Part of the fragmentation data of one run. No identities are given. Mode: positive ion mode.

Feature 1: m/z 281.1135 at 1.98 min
89.060: 0.35; 107.072: 0.29; 133.087: 0.04; 147.057: 0.07; 149.025: 0.03; 175.053: 0.17
193.063: 0.04; 193.097: 0.28; 194.101: 0.03; 219.076: 1.00; 220.083: 0.16; 237.088: 0.37
238.093: 0.04; 243.846: 0.04

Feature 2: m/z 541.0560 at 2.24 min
79.018: 0.02; 92.051: 0.09; 92.991: 0.02; 99.051: 0.02; 101.004: 0.02; 108.045: 0.19
116.029: 0.03; 137.893: 0.02; 156.011: 1.00; 157.017: 0.09; 271.031: 0.62; 272.039: 0.09
321.197: 0.02

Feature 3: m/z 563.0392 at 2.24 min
84.897: 0.05; 104.962: 0.05; 130.159: 0.35; 160.818: 0.05; 202.141: 0.04; 293.013: 1.00
294.019: 0.10; 295.013: 0.05; 303.755: 0.05; 384.757: 0.05

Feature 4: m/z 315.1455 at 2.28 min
103.077: 0.08; 108.046: 0.07; 116.029: 0.05; 122.060: 0.44; 139.086: 1.00; 140.091: 0.05
149.061: 0.06; 156.011: 0.85; 165.067: 0.07; 168.206: 0.04; 177.067: 0.04; 271.031: 0.55
272.037: 0.05; 293.033: 0.04

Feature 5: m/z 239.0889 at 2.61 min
84.961: 0.11; 89.060: 0.64; 96.125: 0.06; 104.856: 0.06; 133.088: 0.36; 192.951: 0.11
194.946: 0.61; 195.126: 0.13; 204.095: 0.07; 217.963: 0.38; 239.093: 1.00

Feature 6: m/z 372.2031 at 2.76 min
140.070: 0.42; 151.087: 1.00; 152.091: 0.09; 157.843: 0.04; 327.145: 0.30; 328.151: 0.07
335.395: 0.04; 346.154: 0.05

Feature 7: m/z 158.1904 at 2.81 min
88.969: 0.06; 90.948: 0.08; 97.008: 0.15; 106.992: 0.13; 107.951: 0.05; 113.964: 0.07
125.003: 0.34; 125.961: 0.10; 128.951: 0.33; 131.974: 0.05; 135.945: 0.17; 146.961: 0.28
153.956: 0.15; 158.190: 1.00

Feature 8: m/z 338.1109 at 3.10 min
93.003: 0.05; 162.055: 0.06; 176.054: 0.05; 199.050: 0.20; 262.996: 0.05; 315.891: 0.08
338.111: 1.00

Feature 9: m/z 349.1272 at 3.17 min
173.068: 0.16; 174.072: 0.02; 199.048: 0.02; 349.127: 1.00

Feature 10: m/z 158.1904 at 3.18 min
88.969: 0.10; 90.948: 0.15; 97.008: 0.26; 106.992: 0.23; 107.951: 0.09; 113.964: 0.12
125.003: 0.66; 125.961: 0.17; 128.951: 0.54; 131.974: 0.09; 135.945: 0.28; 146.961: 0.48
153.956: 0.25; 158.190: 1.00

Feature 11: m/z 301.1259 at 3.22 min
123.093: 0.02; 125.047: 0.01; 155.072: 0.02; 169.802: 0.01; 194.942: 0.03; 212.954: 0.03
217.959: 0.02; 279.035: 0.02; 279.345: 0.02; 301.126: 1.00

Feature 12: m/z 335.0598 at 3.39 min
101.061: 0.96; 129.093: 0.80; 184.913: 1.00

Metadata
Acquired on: Q Exactive
Preparation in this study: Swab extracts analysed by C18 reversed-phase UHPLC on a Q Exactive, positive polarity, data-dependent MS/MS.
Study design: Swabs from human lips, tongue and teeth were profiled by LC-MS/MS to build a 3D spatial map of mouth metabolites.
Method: C18 RP-UHPLC, Q Exactive, positive mode
Run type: standard
Data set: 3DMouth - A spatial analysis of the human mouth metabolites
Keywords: Human, Swab, Mouth, Teeth
